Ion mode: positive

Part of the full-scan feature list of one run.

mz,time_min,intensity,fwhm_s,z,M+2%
102.091,2.88,2.4e1,6,-,-
158.003,2.88,1.4e1,7,-,-
115.967,2.89,1.7e1,9,-,-
145.926,2.92,1.5e1,3,-,-
156.966,2.92,8.1e0,5,-,-
117.934,2.94,9.1e0,6,-,-
128.952,2.95,4.1e1,28,-,-
139.019,2.95,1.0e1,4,-,-
158.005,2.96,1.4e1,6,-,-
186.956,2.97,2.3e1,8,-,-
359.232,2.97,9.8e0,3,-,-
116.074,2.98,7.1e0,3,-,-
145.931,2.99,1.3e1,7,-,-
112.013,2.99,1.4e1,4,-,-
155.002,3.01,2.1e1,11,-,-
117.937,3.02,1.0e1,4,-,-
110.019,3.02,9.3e0,2,-,-
156.966,3.02,7.1e0,2,-,-
111.022,3.04,2.6e1,5,-,-
112.962,3.05,7.5e0,7,-,-
102.093,3.06,2.3e1,3,-,-
253.116,3.09,3.3e1,3,-,-
186.958,3.09,2.4e1,9,-,-
112.018,3.09,1.0e1,8,-,-
111.020,3.10,3.0e1,10,-,-
128.955,3.11,4.3e1,5,-,-
229.152,3.16,2.1e1,4,-,-
102.092,3.17,2.7e1,15,-,-
111.986,3.17,1.3e1,4,-,-
159.094,3.20,1.8e1,3,-,-
162.056,3.20,1.0e1,3,-,-
192.067,3.20,2.3e1,3,-,-
100.505,3.20,9.1e0,16,-,-
102.014,3.21,9.1e0,6,-,-
307.171,3.22,4.1e1,4,-,-
114.970,3.22,1.1e1,3,-,-
207.068,3.23,2.0e1,3,-,-
140.048,3.23,1.1e1,4,-,-
113.061,3.24,1.1e1,4,-,-
117.963,3.24,7.1e0,2,-,-
112.019,3.26,1.0e1,6,-,-
727.210,3.28,1.5e1,4,-,-
145.922,3.28,1.0e1,5,-,-
159.962,3.28,8.6e0,6,-,-
169.979,3.28,8.2e0,8,-,-
111.985,3.29,1.4e1,8,-,-
130.967,3.30,4.3e1,15,-,-
186.961,3.31,2.5e1,5,-,-
277.119,3.32,2.4e1,4,-,-
169.973,3.32,9.1e0,7,-,-
114.969,3.33,1.1e1,5,-,-
115.970,3.35,1.5e1,3,-,-
111.023,3.36,2.6e1,4,-,-
145.928,3.37,1.2e1,5,-,-
100.506,3.37,8.1e0,3,-,-
599.154,3.37,3.5e1,5,-,-
156.970,3.39,1.3e1,5,-,-
111.987,3.39,1.3e1,5,-,-
600.174,3.39,1.2e1,5,-,-
115.964,3.39,1.0e1,5,-,-
117.957,3.39,7.1e0,7,-,-
158.002,3.40,1.4e1,17,-,-
112.018,3.40,1.1e1,5,-,-
130.965,3.41,4.3e1,6,-,-
147.049,3.42,1.8e1,2,-,-
114.974,3.42,1.1e1,3,-,-
117.941,3.42,9.1e0,4,-,-
139.965,3.43,7.5e0,6,-,-
149.026,3.44,7.5e0,5,-,-
145.933,3.45,1.5e1,6,-,-
155.000,3.47,1.8e1,11,-,-
279.145,3.48,1.2e1,5,-,-
111.980,3.48,1.1e1,5,-,-
111.019,3.48,3.3e1,19,-,-
143.960,3.49,7.1e0,3,-,-
583.169,3.50,1.1e1,2,-,-
130.967,3.51,4.8e1,12,-,-
169.980,3.53,1.1e1,6,-,-
436.191,3.54,1.7e1,4,-,-
114.970,3.55,1.1e1,6,-,-
100.510,3.56,9.1e0,6,-,-
112.015,3.58,1.5e1,12,-,-
634.066,3.60,3.7e1,3,-,-
681.077,3.60,2.6e1,4,1,-
583.484,3.60,1.5e1,4,-,-
437.186,3.60,8.1e0,6,-,-
579.139,3.61,4.6e1,4,-,-
693.080,3.61,3.7e1,3,-,-
318.032,3.61,1.8e1,2,-,-
461.103,3.61,1.1e1,4,-,-
436.177,3.63,4.3e1,8,-,-
438.181,3.64,3.6e1,4,-,-
186.956,3.64,3.3e1,14,-,-
155.005,3.64,1.8e1,5,-,-
115.965,3.64,1.4e1,6,-,-
110.019,3.65,1.3e1,6,-,-
112.962,3.66,1.0e1,4,-,-
102.092,3.67,2.5e1,14,-,-
100.502,3.68,8.1e0,4,-,-
139.976,3.69,7.1e0,2,-,-
